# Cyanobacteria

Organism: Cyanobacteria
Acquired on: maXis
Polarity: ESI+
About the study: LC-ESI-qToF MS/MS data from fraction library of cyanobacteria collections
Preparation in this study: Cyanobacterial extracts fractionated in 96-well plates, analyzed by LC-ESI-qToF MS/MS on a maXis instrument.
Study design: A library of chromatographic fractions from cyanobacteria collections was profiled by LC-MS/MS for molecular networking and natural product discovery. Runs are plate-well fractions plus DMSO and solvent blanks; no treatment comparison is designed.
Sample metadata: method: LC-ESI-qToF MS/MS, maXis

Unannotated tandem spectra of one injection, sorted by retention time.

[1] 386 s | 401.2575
105.0723=27 / 135.0784=44 / 135.1145=27 / 137.0995=27 / 167.0618=26 / 168.9085=27 / 173.1337=32 / 185.0560=30 / 190.1008=28 / 201.0677=26
212.0906=29 / 217.0826=29 / 218.1351=26 / 219.0935=37 / 232.1038=32 / 247.0895=40 / 261.1096=26 / 273.1052=41 / 275.2024=25 / 303.2281=33
315.1571=59 / 337.1793=29 / 339.1725=25 / 344.2231=27 / 349.7351=25 / 383.2061=37 / 385.2325=56 / 399.2113=100

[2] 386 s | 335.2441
91.0518=12 / 105.0691=10 / 119.0859=17 / 125.0938=14 / 131.0837=15 / 133.1001=16 / 135.0797=11 / 163.0726=19 / 179.1075=10 / 189.1272=10
198.1353=10 / 203.1045=11 / 215.1426=14 / 225.1636=10 / 243.1733=14 / 253.1573=23 / 261.1877=12 / 271.1689=36 / 273.1823=14 / 274.1870=11
277.2250=10 / 289.1781=100 / 290.1820=32 / 291.1931=47 / 292.1998=14 / 317.2084=23 / 319.2261=10 / 333.1990=27

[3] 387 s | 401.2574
96.0584=15 / 110.0355=17 / 141.0705=17 / 153.0571=14 / 157.0665=14 / 157.1016=14 / 167.0825=15 / 187.0701=42 / 197.0753=29 / 212.1045=15
218.1245=15 / 247.0902=15 / 261.1516=15 / 273.1115=46 / 273.1398=22 / 283.2585=18 / 287.1594=15 / 315.1552=100 / 316.1549=20 / 329.2064=26
335.1408=15 / 354.7588=15 / 357.2106=18 / 357.2380=18 / 383.2126=15 / 385.2278=20 / 386.2370=25 / 399.2145=40

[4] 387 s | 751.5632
385.2331=4 / 387.2492=100 / 388.2520=21 / 389.2602=11

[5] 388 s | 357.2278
95.0857=29 / 111.0418=24 / 118.9471=24 / 133.0995=24 / 134.0987=24 / 135.0799=25 / 139.1131=29 / 145.0644=23 / 148.9927=24 / 151.1124=25
153.1260=24 / 199.1065=39 / 213.1695=28 / 223.1358=30 / 245.1545=24 / 263.0782=24 / 277.2189=43 / 278.2100=29 / 279.0984=24 / 279.1914=100
285.1819=24 / 289.1778=34 / 305.2486=24 / 309.1595=43 / 319.1552=28 / 339.2460=25 / 341.2089=23 / 355.2427=34

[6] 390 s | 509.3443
114.1479=23 / 135.0406=23 / 145.0092=24 / 171.0646=21 / 184.1314=21 / 190.0926=20 / 223.1284=41 / 261.1097=20 / 269.1159=26 / 276.1375=21
279.1148=21 / 279.1578=60 / 281.1400=26 / 291.1611=21 / 291.1984=24 / 317.2099=21 / 322.1781=21 / 347.1721=24 / 353.2348=23 / 356.6690=22
357.1803=22 / 358.2379=22 / 384.2416=22 / 437.3533=23 / 449.2186=32 / 506.2776=21 / 507.2896=100 / 507.3291=53

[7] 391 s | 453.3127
149.1385=22 / 155.0801=23 / 158.9326=20 / 159.1208=20 / 200.1153=21 / 227.1579=24 / 229.1538=21 / 248.0954=21 / 249.1447=28 / 251.1591=33
259.1584=22 / 279.1238=23 / 305.1212=24 / 319.2172=26 / 323.1460=22 / 347.1872=26 / 350.1748=21 / 357.7224=22 / 361.2188=22 / 377.2185=23
378.1575=21 / 385.1982=23 / 387.2465=100 / 389.2944=22 / 450.2926=22 / 451.2622=43 / 451.2776=24 / 451.2882=26

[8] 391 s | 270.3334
108.0593=19 / 133.0455=21 / 145.0381=19 / 155.1793=18 / 155.9612=17 / 162.1347=17 / 163.1083=18 / 169.1182=16 / 173.1323=20 / 179.0606=17
187.1085=17 / 191.1080=22 / 194.1280=16 / 198.2056=20 / 199.1593=24 / 204.0957=19 / 207.0917=19 / 210.1067=20 / 222.1500=27 / 223.1276=100
223.1701=16 / 225.0901=17 / 227.1099=22 / 231.1705=18 / 249.1214=20 / 250.1559=19 / 255.1758=27 / 268.1931=16

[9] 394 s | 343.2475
91.0581=15 / 105.0692=11 / 111.0838=8 / 133.1021=8 / 135.1154=11 / 139.0756=9 / 149.1330=25 / 153.1655=8 / 155.1057=34 / 160.1365=8
173.1127=10 / 174.1287=8 / 177.1219=13 / 178.1351=9 / 195.1365=20 / 201.1470=12 / 202.1481=13 / 222.1381=9 / 227.2208=10 / 233.1352=10
277.2154=13 / 287.2120=11 / 295.1682=10 / 297.2780=9 / 298.2223=10 / 327.1972=8 / 341.1687=23 / 341.2077=100

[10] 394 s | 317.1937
91.0524=19 / 115.0546=35 / 125.1039=19 / 133.0967=23 / 145.1029=24 / 151.1099=33 / 153.1359=19 / 157.0989=22 / 169.1059=19 / 171.1168=30
175.1054=20 / 181.0928=22 / 185.1536=20 / 186.1379=19 / 191.1010=19 / 198.1159=26 / 201.1666=20 / 205.1888=19 / 235.2029=19 / 237.1622=29
247.1683=27 / 255.1737=27 / 271.1341=20 / 273.1810=80 / 274.1830=35 / 289.1375=19 / 315.1902=100 / 315.2227=67

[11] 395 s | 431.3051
137.0604=14 / 149.0923=14 / 155.0677=17 / 205.0548=20 / 205.0776=15 / 213.0620=15 / 235.0504=16 / 241.1578=15 / 247.1277=26 / 257.0930=15
271.0947=30 / 285.0543=15 / 285.0778=15 / 289.1804=23 / 301.1712=17 / 304.1451=16 / 305.1767=15 / 307.1848=38 / 312.6791=14 / 329.1680=15
335.2190=16 / 351.1526=15 / 363.2522=74 / 364.2519=20 / 372.7745=17 / 388.2662=15 / 393.2170=18 / 429.2596=100

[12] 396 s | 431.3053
131.0924=22 / 147.0423=18 / 151.0768=25 / 158.0782=18 / 165.0928=21 / 171.1689=20 / 177.0928=19 / 188.1170=21 / 210.1470=20 / 214.9835=18
219.0945=33 / 221.0776=21 / 223.1232=36 / 246.0747=20 / 259.2033=18 / 271.1144=18 / 274.1077=19 / 313.1303=18 / 324.9191=19 / 343.2236=19
361.2350=24 / 363.2471=42 / 387.2671=22 / 409.7335=18 / 411.2938=19 / 418.9406=19 / 428.2506=19 / 429.2581=100

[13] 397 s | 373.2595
91.0657=48 / 136.0880=47 / 149.0948=45 / 153.0178=51 / 155.0876=53 / 158.1083=47 / 175.1518=45 / 183.1150=53 / 193.0537=51 / 199.1144=57
213.1638=55 / 219.1409=54 / 221.1161=100 / 223.1290=52 / 231.1705=53 / 241.1857=55 / 250.0961=53 / 275.2225=46 / 291.1910=49 / 293.2057=47
296.2393=68 / 301.6757=47 / 313.8803=53 / 319.2254=77 / 329.1743=91 / 329.2090=46 / 329.9026=48 / 371.2181=48

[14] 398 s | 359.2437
93.0700=32 / 107.0515=26 / 121.0627=26 / 123.0796=68 / 133.0629=31 / 141.0705=21 / 143.0710=24 / 145.1007=26 / 149.0944=24 / 151.0755=42
155.1049=27 / 163.1112=29 / 189.0871=37 / 191.1037=35 / 205.1220=28 / 225.1319=27 / 231.1355=53 / 245.1158=21 / 272.1738=63 / 277.2140=83
297.1846=62 / 313.1724=69 / 314.1779=28 / 315.1938=56 / 323.2572=36 / 324.2638=28 / 343.2250=25 / 357.2010=100

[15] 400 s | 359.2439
121.0637=8 / 123.0796=10 / 147.1148=12 / 169.0277=6 / 171.1143=7 / 195.1004=10 / 231.1347=25 / 232.1413=10 / 259.1800=9 / 262.1336=6
272.1756=17 / 273.1823=9 / 275.2159=6 / 277.2165=10 / 283.1676=10 / 284.1648=6 / 287.1582=8 / 289.1739=10 / 293.2080=7 / 305.2502=9
312.1650=6 / 313.1766=100 / 314.1792=8 / 317.2122=6 / 327.2838=7 / 341.2060=15 / 342.2143=7 / 357.1998=12

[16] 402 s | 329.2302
91.0548=43 / 130.0715=40 / 131.0880=40 / 141.0706=49 / 155.0852=40 / 159.0840=44 / 159.1133=64 / 171.1351=39 / 178.9862=48 / 179.1460=43
185.0970=47 / 204.1044=45 / 227.1581=39 / 233.1537=42 / 234.1423=51 / 245.1237=41 / 249.0462=42 / 259.1426=50 / 263.1902=39 / 265.1840=73
269.1083=100 / 277.1673=56 / 286.3050=39 / 293.0896=39 / 301.1439=41 / 311.1751=46 / 319.1236=44 / 327.1580=43

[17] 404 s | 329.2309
113.9759=36 / 131.0834=34 / 147.1145=34 / 149.0997=32 / 162.1550=45 / 163.1270=32 / 173.0408=36 / 173.1298=33 / 181.0421=38 / 185.1321=45
189.0517=44 / 196.0905=34 / 203.1105=37 / 204.0958=34 / 207.0661=34 / 209.1042=32 / 227.1388=34 / 228.1339=38 / 243.1337=34 / 249.1987=48
255.1219=33 / 265.1580=34 / 269.1043=54 / 270.1071=35 / 283.2032=42 / 285.1117=34 / 327.2357=100 / 327.3199=37

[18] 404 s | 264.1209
93.0680=13 / 107.0872=22 / 119.0838=21 / 121.1008=100 / 122.1036=19 / 133.0983=19 / 135.0801=22 / 135.1152=75 / 137.0951=14 / 159.0757=21
161.1304=20 / 163.1108=100 / 164.1139=22 / 179.1398=19 / 198.1407=13 / 201.0830=15 / 209.1520=93 / 210.1550=14 / 219.0660=22 / 219.0983=14
221.1526=28 / 228.1217=22 / 229.1389=15 / 235.0854=13 / 237.0820=19 / 245.1284=24 / 246.1134=23 / 246.1357=19

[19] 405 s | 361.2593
125.0773=5 / 128.0603=6 / 135.0754=6 / 165.1232=5 / 171.1126=6 / 175.1492=5 / 187.0732=6 / 193.1178=7 / 219.1046=6 / 227.1760=6
231.1336=6 / 232.1401=5 / 233.1435=5 / 258.1920=6 / 262.1723=6 / 272.1642=6 / 273.1486=5 / 299.2007=16 / 312.1664=5 / 313.1740=49
314.1804=11 / 315.1884=10 / 317.2114=14 / 341.2101=19 / 342.2126=13 / 343.2230=8 / 345.2365=12 / 359.2178=100

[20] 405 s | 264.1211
83.9906=10 / 91.0506=19 / 95.0508=8 / 98.0602=10 / 101.0123=8 / 105.0722=8 / 107.0858=8 / 109.0629=8 / 119.0862=19 / 121.1002=37
122.1051=12 / 135.1169=36 / 136.0857=10 / 136.1184=11 / 145.1011=17 / 147.0800=9 / 149.0948=13 / 163.1098=100 / 169.0614=9 / 179.1420=13
209.1515=86 / 210.1576=12 / 221.1515=20 / 229.1328=9 / 231.1313=13 / 245.1268=10 / 247.1246=16 / 262.1294=13

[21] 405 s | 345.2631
107.0497=38 / 118.0785=35 / 123.1123=41 / 145.1010=100 / 169.0858=38 / 173.0929=45 / 193.1174=36 / 199.1116=45 / 199.1453=36 / 219.1413=39
234.1561=42 / 257.1944=38 / 267.1175=42 / 269.1261=36 / 275.1169=36 / 275.1599=48 / 283.2007=61 / 301.1761=92 / 301.2136=75 / 302.1819=39
302.2361=35 / 307.0523=50 / 328.2458=39 / 329.2129=41 / 329.2447=45 / 330.2101=52 / 343.1802=42 / 343.2228=80

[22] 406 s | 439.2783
93.0706=13 / 120.0806=14 / 121.0990=13 / 130.9740=14 / 155.0847=18 / 179.1432=13 / 191.1360=14 / 193.1644=16 / 205.1063=16 / 242.1138=14
288.7487=14 / 297.1855=14 / 299.2267=14 / 318.1182=15 / 319.1591=15 / 332.2055=15 / 335.1317=17 / 368.7475=14 / 373.2454=15 / 381.2171=15
404.2456=27 / 413.2051=14 / 419.2829=15 / 420.3145=16 / 432.2126=14 / 437.2309=49 / 437.2855=100 / 437.4120=14

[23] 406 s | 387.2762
107.0830=5 / 118.0720=5 / 121.1038=3 / 157.0167=3 / 163.1123=7 / 165.1308=3 / 166.1245=3 / 219.0687=9 / 220.0719=5 / 221.1132=6
234.1544=3 / 237.0765=9 / 238.0849=4 / 246.1143=8 / 247.1162=4 / 255.0876=4 / 264.0984=8 / 265.1031=9 / 283.0776=7 / 305.0830=4
319.0560=4 / 337.0802=6 / 343.2218=4 / 373.2820=4 / 385.2332=100

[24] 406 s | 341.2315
111.0805=21 / 135.1101=16 / 137.0940=18 / 139.1086=16 / 149.1313=19 / 151.1106=21 / 163.1041=20 / 164.1161=19 / 177.1280=17 / 185.1158=30
186.1027=19 / 193.1219=28 / 195.1348=18 / 203.1275=19 / 225.1410=16 / 226.1065=24 / 247.1967=16 / 257.1123=18 / 257.1922=27 / 275.1975=92
291.1919=19 / 293.2108=38 / 293.2473=17 / 303.2310=22 / 305.2448=17 / 321.2398=100 / 322.2470=27 / 339.2478=52

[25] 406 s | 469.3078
114.0651=7 / 119.0861=7 / 170.0694=7 / 176.1536=7 / 191.1369=7 / 193.0869=8 / 193.1173=7 / 204.0958=8 / 209.1559=9 / 215.1383=7
221.1458=7 / 222.1649=9 / 223.1288=100 / 224.1334=20 / 233.1171=7 / 249.1561=7 / 257.1857=8 / 289.1851=7 / 302.1841=7 / 307.6780=9
355.1790=9 / 391.2208=9 / 395.1905=8 / 423.2594=7 / 442.2490=8 / 449.2865=7 / 467.2352=13 / 467.2878=11

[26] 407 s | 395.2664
121.1032=6 / 133.0983=6 / 139.0781=7 / 145.1005=6 / 159.0865=10 / 183.0983=6 / 213.0751=6 / 223.0647=6 / 223.1291=10 / 235.1290=100
236.1340=24 / 247.1374=7 / 249.1448=26 / 251.1579=6 / 257.2273=6 / 266.1927=6 / 271.1605=6 / 279.1586=10 / 287.1954=6 / 305.2068=6
324.1522=6 / 330.2535=7 / 336.0286=7 / 347.1800=9 / 349.2298=13 / 377.2644=7 / 393.2194=19 / 393.2572=9

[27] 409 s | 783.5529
167.0685=7 / 195.0943=7 / 223.1290=7 / 249.1444=11 / 251.1591=8 / 273.1438=10 / 275.1502=8 / 287.1640=7 / 301.1410=57 / 302.1386=15
309.1602=7 / 347.2199=9 / 348.2365=7 / 385.2322=21 / 386.2335=9 / 387.2483=16 / 389.2621=7 / 401.2275=9 / 403.2437=100 / 404.2470=13
405.2592=20 / 406.2633=8 / 417.2546=8 / 419.2363=11 / 420.2426=7 / 779.4590=9 / 781.4125=7 / 781.4694=11

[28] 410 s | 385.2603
121.0993=11 / 163.1130=18 / 191.0710=8 / 215.1093=8 / 217.0868=9 / 219.0666=28 / 228.1297=29 / 234.0885=9 / 237.0799=10 / 246.1106=39
247.1219=8 / 248.1428=9 / 252.1641=12 / 264.1013=30 / 265.0993=26 / 265.7743=8 / 266.0945=12 / 285.0817=12 / 301.0836=10 / 302.2156=10
309.2028=23 / 318.2215=9 / 319.0483=9 / 320.0524=9 / 337.0645=14 / 339.0620=17 / 365.2711=8 / 383.2165=100

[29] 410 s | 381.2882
107.0479=17 / 107.0865=17 / 123.0776=17 / 131.0815=17 / 141.0660=16 / 143.0879=16 / 145.1020=19 / 151.0751=42 / 163.1117=18 / 169.1016=18
177.1263=16 / 187.1113=30 / 188.1149=17 / 205.1204=56 / 206.1262=22 / 249.1429=39 / 251.1645=100 / 252.1663=30 / 279.1553=29 / 301.2142=18
302.2194=24 / 329.2480=17 / 335.2218=20 / 347.2542=56 / 348.2585=16 / 362.2499=20 / 364.2590=16 / 379.2490=48

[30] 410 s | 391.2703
93.0707=7 / 105.0705=7 / 130.0716=8 / 147.0850=6 / 149.0197=9 / 163.1094=14 / 173.1326=6 / 177.1328=7 / 210.1098=6 / 212.0991=6
219.0648=6 / 219.1412=6 / 223.1287=13 / 235.1292=11 / 241.0995=7 / 247.1219=8 / 249.0181=7 / 249.1462=8 / 257.1222=6 / 279.0857=6
305.1772=7 / 305.2363=6 / 317.1681=6 / 373.2322=7 / 374.2330=11 / 388.2529=27 / 389.2642=100 / 389.3224=7

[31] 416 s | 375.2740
179.1093=4 / 191.1030=6 / 193.0748=3 / 193.1196=4 / 199.1316=4 / 201.1219=3 / 223.1310=4 / 236.1407=4 / 247.0282=3 / 249.1463=6
289.1348=4 / 309.1942=3 / 313.1796=3 / 373.1869=9 / 373.2346=100

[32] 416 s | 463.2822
122.0756=25 / 123.0847=27 / 160.0562=24 / 173.0552=32 / 189.0930=30 / 193.0762=25 / 195.0277=26 / 215.1065=26 / 219.1046=33 / 224.0885=28
227.1487=27 / 233.1157=26 / 235.0936=26 / 237.1117=27 / 239.1261=29 / 243.0999=27 / 261.1844=25 / 269.1068=28 / 269.1656=24 / 272.1481=35
304.1908=26 / 351.1518=26 / 382.6683=28 / 383.2301=25 / 398.2630=25 / 413.1451=25 / 461.2543=56 / 461.3171=100

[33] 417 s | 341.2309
106.0745=21 / 107.0832=20 / 110.0643=21 / 123.0472=24 / 133.1008=23 / 135.0086=19 / 143.0894=21 / 149.1315=31 / 163.1458=19 / 193.1240=21
197.1568=23 / 200.1157=20 / 247.2014=23 / 254.0777=20 / 259.2029=43 / 273.1034=21 / 275.2027=29 / 277.2252=34 / 279.2222=20 / 293.2095=100
299.8886=21 / 305.2442=44 / 306.2476=43 / 309.1254=21 / 310.2075=20 / 322.2410=32 / 325.1243=21 / 339.2492=25

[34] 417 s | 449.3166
137.0650=27 / 149.0951=32 / 152.0056=28 / 161.0952=31 / 163.1120=32 / 170.1086=27 / 181.1173=27 / 187.0737=28 / 200.0678=34 / 203.1108=27
206.0768=34 / 217.1193=31 / 220.0024=28 / 224.1333=27 / 230.1917=30 / 233.1095=40 / 233.1692=34 / 237.0847=27 / 260.1723=34 / 267.1713=27
301.1443=29 / 316.1732=31 / 319.2130=32 / 405.2393=29 / 431.2770=100 / 432.2801=64 / 446.2639=37 / 447.2672=68

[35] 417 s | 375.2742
52.9477=5 / 109.0999=5 / 115.0493=4 / 129.0671=4 / 133.1054=4 / 135.1150=4 / 139.1276=4 / 141.0732=4 / 143.0656=7 / 143.0823=4
187.0789=4 / 214.0397=5 / 227.0384=5 / 235.1302=4 / 249.1436=4 / 252.1243=5 / 255.1827=5 / 264.0999=5 / 275.1656=6 / 289.1755=8
311.1631=5 / 315.1905=6 / 318.2147=5 / 333.2536=5 / 357.2114=4 / 362.2373=4 / 373.1974=10 / 373.2336=100

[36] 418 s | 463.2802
145.0998=27 / 157.9660=27 / 159.1161=22 / 171.0807=22 / 173.0606=26 / 175.0731=35 / 180.1331=27 / 200.0932=27 / 210.0581=31 / 227.1341=23
272.0628=24 / 273.0945=22 / 274.0556=22 / 277.1765=25 / 285.0449=25 / 303.1565=38 / 305.1114=42 / 305.1784=23 / 319.1241=26 / 325.2068=25
333.1898=25 / 343.2391=22 / 376.1703=29 / 377.1567=25 / 407.2080=23 / 433.7124=31 / 461.2845=49 / 461.3206=100

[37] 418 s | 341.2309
107.0849=11 / 121.1023=8 / 122.1043=9 / 123.0808=8 / 131.0851=11 / 133.1012=18 / 135.1179=12 / 149.1338=13 / 163.1451=11 / 165.1286=8
173.1319=9 / 184.0780=7 / 193.1607=12 / 194.1285=8 / 201.0374=8 / 226.0471=9 / 241.1973=10 / 259.2045=9 / 277.2182=13 / 293.2095=17
293.2521=8 / 298.1097=7 / 305.2462=100 / 306.2514=22 / 322.2423=11 / 333.1758=11 / 335.1927=7 / 339.1964=12

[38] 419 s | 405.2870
103.0427=14 / 125.0954=11 / 131.0791=13 / 139.0760=11 / 201.0517=26 / 221.1124=18 / 231.1015=12 / 239.1232=13 / 249.2194=15 / 251.1300=17
251.1559=13 / 253.1872=12 / 259.1719=12 / 285.2433=13 / 299.1689=13 / 302.1398=19 / 303.1901=13 / 307.2041=13 / 311.1656=11 / 316.1546=16
317.2095=15 / 323.2183=13 / 363.2433=19 / 373.1951=11 / 387.2500=28 / 389.1967=59 / 390.1754=12 / 403.2445=100

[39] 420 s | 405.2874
94.0005=12 / 119.0886=13 / 167.0651=14 / 177.0918=13 / 181.0613=12 / 201.0494=19 / 202.0602=15 / 221.1141=16 / 247.0956=15 / 261.1442=12
266.1707=16 / 275.1266=13 / 275.1606=19 / 299.2023=12 / 301.1404=19 / 302.1366=23 / 307.1894=12 / 333.1739=21 / 345.1926=12 / 357.1924=17
371.1811=19 / 372.1920=13 / 387.2496=66 / 388.1735=12 / 389.1985=100 / 390.1939=30 / 402.2320=16 / 403.2444=55

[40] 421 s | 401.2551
124.9931=20 / 139.1160=21 / 157.0970=19 / 163.0792=29 / 164.9805=21 / 187.0737=20 / 214.0923=19 / 219.0956=32 / 247.0924=100 / 251.1280=22
257.1099=19 / 262.1246=22 / 271.1275=36 / 274.1152=19 / 291.1622=19 / 299.1829=20 / 300.2026=19 / 301.1415=25 / 305.2524=20 / 315.2083=22
317.2112=18 / 323.7268=20 / 335.2384=21 / 343.2211=25 / 357.2337=25 / 361.2135=20 / 385.2326=24 / 387.2601=19

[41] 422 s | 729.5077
221.1109=7 / 223.1323=9 / 224.1336=6 / 247.0918=8 / 248.0981=6 / 251.1595=7 / 270.9811=8 / 333.1736=8 / 341.2052=9 / 345.2393=35
346.2422=9 / 347.1773=9 / 359.2180=5 / 363.2465=8 / 387.2498=34 / 388.2523=12 / 389.1979=53 / 390.2014=19 / 403.2433=18 / 404.2494=7
405.2585=100 / 406.2616=27 / 407.2071=79 / 407.2633=9 / 408.2143=29 / 411.2453=5 / 641.3442=5 / 727.4622=12

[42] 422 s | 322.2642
105.0748=29 / 121.0993=28 / 143.0848=35 / 147.1152=43 / 149.1283=50 / 151.1091=64 / 161.1319=32 / 163.1492=28 / 166.0968=29 / 172.1185=29
186.1331=31 / 189.1289=29 / 203.1648=29 / 210.1132=36 / 219.1711=75 / 225.0611=28 / 233.1543=29 / 246.2004=47 / 256.1727=28 / 259.2058=44
273.1836=36 / 274.1866=51 / 275.1979=100 / 276.2015=36 / 277.2174=38 / 292.0663=29 / 301.0942=28 / 305.2422=53

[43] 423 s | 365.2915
119.0837=5 / 121.1027=5 / 135.0797=5 / 135.1160=5 / 137.0583=5 / 145.0996=5 / 151.1106=6 / 161.0970=4 / 161.1334=5 / 163.1116=5
194.1291=5 / 201.1268=5 / 257.1814=6 / 259.2036=5 / 277.2165=38 / 278.2220=7 / 291.2309=8 / 299.2012=8 / 301.2132=6 / 317.2097=7
318.2208=5 / 319.2260=100 / 320.2276=25 / 333.2060=5 / 333.2365=5 / 337.2729=12 / 363.2125=6 / 363.2498=57

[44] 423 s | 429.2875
123.0783=37 / 135.0851=44 / 139.0715=32 / 153.0184=35 / 167.0420=37 / 185.0678=35 / 189.0523=32 / 199.1376=35 / 211.0287=36 / 226.9489=40
229.1336=37 / 229.1878=45 / 233.1514=34 / 257.1930=33 / 259.1210=33 / 295.1557=35 / 297.1694=33 / 303.3521=33 / 313.1239=52 / 319.1531=34
324.3216=33 / 346.2442=43 / 353.7303=33 / 363.2535=33 / 367.2223=45 / 403.2115=33 / 411.2470=37 / 427.2384=100

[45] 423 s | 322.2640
97.0659=16 / 109.0653=25 / 117.0668=27 / 119.0830=32 / 122.1035=16 / 125.0966=29 / 131.0844=22 / 145.1016=27 / 148.1213=32 / 151.0750=17
151.1086=21 / 161.1310=38 / 163.1468=16 / 171.1155=24 / 174.1321=19 / 175.1149=15 / 180.0800=15 / 204.1550=16 / 205.1497=16 / 215.0999=18
219.1702=34 / 249.1831=27 / 274.1894=18 / 275.2000=100 / 276.1982=19 / 277.2132=18 / 283.0800=25 / 303.2329=34

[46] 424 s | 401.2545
151.0726=39 / 193.0822=42 / 204.1080=54 / 231.1353=51 / 233.1143=45 / 247.0899=49 / 247.1331=38 / 271.1270=38 / 273.1503=39 / 277.2578=34
289.1438=75 / 301.1367=34 / 305.2498=45 / 307.1978=34 / 322.2359=45 / 327.2281=47 / 343.1534=76 / 343.2215=34 / 344.1520=51 / 345.2341=58
355.1618=45 / 357.1996=44 / 371.1852=35 / 385.2395=100 / 386.2361=35 / 399.2483=43 / 399.2802=45 / 399.3135=38

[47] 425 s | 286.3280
102.9763=100 / 122.0738=70 / 134.1064=82 / 144.1057=74 / 162.0594=82 / 173.1384=70 / 199.1546=63 / 203.1369=77 / 209.1281=93 / 213.0573=91
237.1124=68 / 246.0540=65 / 251.0549=72 / 284.3324=90

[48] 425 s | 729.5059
135.0806=6 / 155.1217=8 / 198.1925=6 / 221.0432=8 / 223.1291=8 / 287.1696=10 / 327.2253=6 / 345.1956=8 / 345.2401=43 / 346.2386=15
347.1774=7 / 351.1660=6 / 373.2260=6 / 383.2224=8 / 387.2520=21 / 388.2536=8 / 389.1995=74 / 390.1996=19 / 403.1873=16 / 403.2441=15
404.2450=14 / 405.2580=100 / 406.2635=38 / 407.2097=72 / 408.2133=25 / 411.1976=8 / 713.4172=6 / 727.4583=18

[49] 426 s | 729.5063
109.0997=7 / 223.1244=7 / 234.0916=8 / 251.1613=11 / 297.1423=7 / 315.1687=7 / 333.1716=7 / 345.1999=7 / 345.2384=27 / 346.2375=11
362.2347=7 / 369.2375=7 / 385.2307=7 / 387.2462=18 / 389.1977=62 / 389.2722=9 / 390.2046=13 / 390.2747=7 / 391.2004=6 / 403.2435=26
404.2565=10 / 405.2581=29 / 406.2626=11 / 407.2089=100 / 408.2137=15 / 411.2083=8 / 425.2158=7 / 727.4551=9

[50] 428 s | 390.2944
121.0732=24 / 121.1017=17 / 143.0731=22 / 172.1422=19 / 173.0572=17 / 179.0828=18 / 187.1175=20 / 191.1432=18 / 195.1339=20 / 217.1697=24
226.0925=21 / 237.1124=19 / 242.0808=17 / 247.1728=22 / 276.1786=19 / 277.1452=21 / 303.2345=21 / 311.1904=18 / 321.2722=19 / 329.2122=18
339.1635=18 / 346.2328=26 / 362.2435=17 / 370.2486=19 / 373.2183=21 / 387.2500=69 / 388.1895=18 / 388.2526=100

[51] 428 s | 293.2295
102.0896=18 / 117.0734=19 / 119.0844=32 / 133.0965=30 / 141.0380=21 / 148.0839=20 / 149.1325=18 / 159.1148=27 / 160.1324=100 / 161.0966=18
163.1149=18 / 164.1229=19 / 165.1264=18 / 171.0993=27 / 177.1253=43 / 179.1466=23 / 185.1274=18 / 187.1474=33 / 197.0091=18 / 199.1489=23
203.1780=38 / 213.1240=28 / 231.1699=23 / 233.0786=18 / 249.1808=45 / 273.1773=20 / 273.2149=32 / 291.2304=25
